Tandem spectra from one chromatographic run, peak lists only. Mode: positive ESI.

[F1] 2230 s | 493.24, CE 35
476.31 / 66
475.23 / 999
459.31 / 22
458.25 / 63
457.22 / 169
451.32 / 30
447.32 / 43
434.22 / 51
433.29 / 70
431.32 / 78
430.17 / 34
416.24 / 33
415.22 / 104
373.22 / 25
346.23 / 330
329.04 / 30
328.25 / 397
319.01 / 500
311.15 / 124
301.03 / 128
290.97 / 37
273.12 / 142
269.18 / 53
268.08 / 41
266.10 / 21
252.15 / 20
232.00 / 360
214.17 / 28
185.99 / 360
174.98 / 989
165.96 / 26
158.98 / 20
158.06 / 132
156.97 / 41

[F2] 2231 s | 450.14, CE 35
432.00 / 89
360.13 / 999
342.14 / 86
289.00 / 71
199.02 / 69
162.00 / 62

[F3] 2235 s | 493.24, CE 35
476.27 / 33
475.27 / 965
459.23 / 41
458.19 / 45
457.21 / 192
451.05 / 42
447.26 / 47
434.22 / 29
433.16 / 55
431.32 / 64
430.06 / 39
416.28 / 35
415.20 / 90
346.24 / 301
329.25 / 29
328.27 / 264
319.07 / 516
312.01 / 41
311.12 / 84
310.16 / 32
301.19 / 119
300.55 / 43
290.95 / 62
272.96 / 115
269.10 / 29
268.09 / 31
252.18 / 23
250.17 / 22
232.10 / 296
186.06 / 251
175.08 / 999
158.03 / 164
157.03 / 39

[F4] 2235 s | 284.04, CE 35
265.94 / 999
265.32 / 373
248.38 / 34
247.28 / 31
239.25 / 58
238.04 / 27
223.11 / 58
213.06 / 23
154.88 / 25
153.93 / 378
152.98 / 90
121.85 / 39

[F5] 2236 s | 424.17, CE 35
406.10 / 22
295.15 / 999
165.95 / 214

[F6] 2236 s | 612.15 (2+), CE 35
594.23 / 34
483.08 / 999
408.09 / 166

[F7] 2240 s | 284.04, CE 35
267.02 / 36
265.97 / 999
265.35 / 563
247.13 / 28
239.20 / 65
237.98 / 31
228.90 / 38
227.91 / 23
226.91 / 56
223.21 / 62
177.05 / 21
163.10 / 27
162.06 / 21
154.92 / 68
153.97 / 326
152.78 / 270
149.06 / 36
121.96 / 24

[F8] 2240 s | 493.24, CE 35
476.38 / 79
475.27 / 875
465.45 / 24
458.21 / 55
457.19 / 160
451.05 / 24
447.12 / 75
440.12 / 21
434.19 / 37
433.25 / 30
431.32 / 126
430.27 / 31
416.24 / 30
415.37 / 96
414.42 / 24
392.24 / 45
388.29 / 34
346.19 / 356
329.17 / 26
328.24 / 421
319.03 / 549
311.04 / 39
300.79 / 58
291.33 / 25
290.69 / 58
272.99 / 106
269.15 / 74
268.37 / 33
264.02 / 32
250.20 / 30
232.09 / 306
186.02 / 276
175.04 / 999
158.07 / 167
157.07 / 26

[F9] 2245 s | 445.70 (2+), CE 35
710.35 / 38
709.22 / 173
707.21 / 124
706.07 / 504
638.25 / 56
590.18 / 35
587.31 / 34
583.27 / 30
526.17 / 48
525.06 / 429
497.19 / 28
436.85 / 283
429.13 / 29
422.81 / 999
414.75 / 165
406.00 / 53
402.31 / 897
401.26 / 49
386.27 / 59
380.12 / 63
355.17 / 297
353.70 / 228
346.18 / 29
330.25 / 113
295.78 / 29
286.09 / 210
282.61 / 41
281.02 / 41
245.12 / 227
184.95 / 360
182.05 / 266
164.99 / 97
157.02 / 173
147.03 / 29
146.02 / 72
136.01 / 35

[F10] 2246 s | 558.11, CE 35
540.46 / 42
539.80 / 83
494.94 / 24
483.07 / 211
469.04 / 343
468.06 / 780
450.12 / 56
429.05 / 999
410.88 / 30
394.20 / 29
393.06 / 81
380.20 / 141
340.02 / 92
339.01 / 567
325.95 / 32
321.08 / 314
306.99 / 44
289.14 / 51
255.12 / 26
250.95 / 26
243.00 / 28
231.18 / 23
208.93 / 56

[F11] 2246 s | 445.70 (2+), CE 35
710.28 / 72
709.20 / 214
707.12 / 158
706.11 / 448
638.13 / 38
526.22 / 92
525.12 / 331
497.00 / 37
436.88 / 391
427.91 / 38
422.86 / 999
414.82 / 169
414.07 / 55
405.65 / 33
402.34 / 770
401.43 / 69
386.35 / 51
379.98 / 109
355.26 / 240
354.41 / 96
353.65 / 318
346.46 / 40
330.99 / 47
330.12 / 107
287.18 / 39
286.14 / 200
282.76 / 70
281.02 / 33
244.99 / 197
186.01 / 32
184.96 / 390
183.07 / 31
182.06 / 246
165.00 / 106
157.02 / 185
145.85 / 65

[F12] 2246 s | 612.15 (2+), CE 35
594.11 / 46
537.24 / 30
483.10 / 999
408.14 / 864

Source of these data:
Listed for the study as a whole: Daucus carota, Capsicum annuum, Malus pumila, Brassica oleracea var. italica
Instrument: LTQ-FT (Thermo Fisher Scientific)
Sample: tissue: peeled bulb; organism: Allium cepa; isolate: KDRI2022_SE62_KP012
Data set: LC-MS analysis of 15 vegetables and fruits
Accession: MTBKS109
